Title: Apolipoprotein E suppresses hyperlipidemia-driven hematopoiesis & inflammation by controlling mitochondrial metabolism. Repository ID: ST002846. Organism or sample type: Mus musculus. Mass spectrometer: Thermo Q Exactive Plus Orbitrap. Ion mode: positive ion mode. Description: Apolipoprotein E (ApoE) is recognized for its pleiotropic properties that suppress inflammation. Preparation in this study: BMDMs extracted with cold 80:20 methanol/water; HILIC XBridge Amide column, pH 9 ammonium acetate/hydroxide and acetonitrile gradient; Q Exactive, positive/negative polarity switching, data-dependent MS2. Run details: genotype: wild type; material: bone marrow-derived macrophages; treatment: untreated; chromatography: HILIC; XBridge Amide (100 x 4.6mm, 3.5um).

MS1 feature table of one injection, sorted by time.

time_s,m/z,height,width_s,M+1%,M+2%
611,409.1616,3.5e5,41,-,-
611,764.0914,2.5e5,8,-,-
611,432.6653,1.8e5,8,-,-
613,354.0770,1.0e6,11,-,-
613,268.8363,6.7e5,20,-,-
613,268.9460,5.2e5,42,-,-
613,104.9803,4.8e5,60,-,-
613,244.0790,4.0e5,8,-,-
613,310.1134,2.7e5,8,-,-
613,145.9528,1.4e5,13,-,-
615,809.5222,3.2e5,15,-,-
615,224.1854,2.8e5,37,-,-
615,650.4927,2.3e5,10,-,-
616,380.0281,1.2e6,10,-,-
616,462.0313,1.0e6,10,-,-
616,544.0343,8.9e5,11,-,-
616,694.0242,7.9e5,11,-,-
616,626.0362,6.5e5,8,-,-
616,708.9886,6.5e5,13,-,-
616,104.9527,6.0e5,52,-,-
616,269.1656,5.4e5,67,-,-
616,146.0250,5.2e5,16,-,-
616,708.0382,4.2e5,11,-,-
616,609.4922,2.4e5,21,-,-
618,768.5190,3.4e5,7,-,-
619,858.0274,3.5e5,11,-,-
623,432.9798,7.5e5,18,-,-
623,378.0687,7.0e5,16,-,-
623,191.0292,4.3e5,8,-,-
623,269.0262,3.4e5,13,-,-
623,213.0108,3.3e5,7,-,-
624,804.5391,4.7e5,11,-,-
626,640.0332,1.3e6,11,-,-
626,804.0386,1.1e6,13,-,-
626,722.0363,9.9e5,13,-,-
626,684.5583,8.8e5,16,-,-
626,766.0623,8.3e5,13,88,-
626,520.5547,6.6e5,11,-,-
626,269.0477,6.2e5,13,-,-
626,105.0315,5.7e5,26,-,-
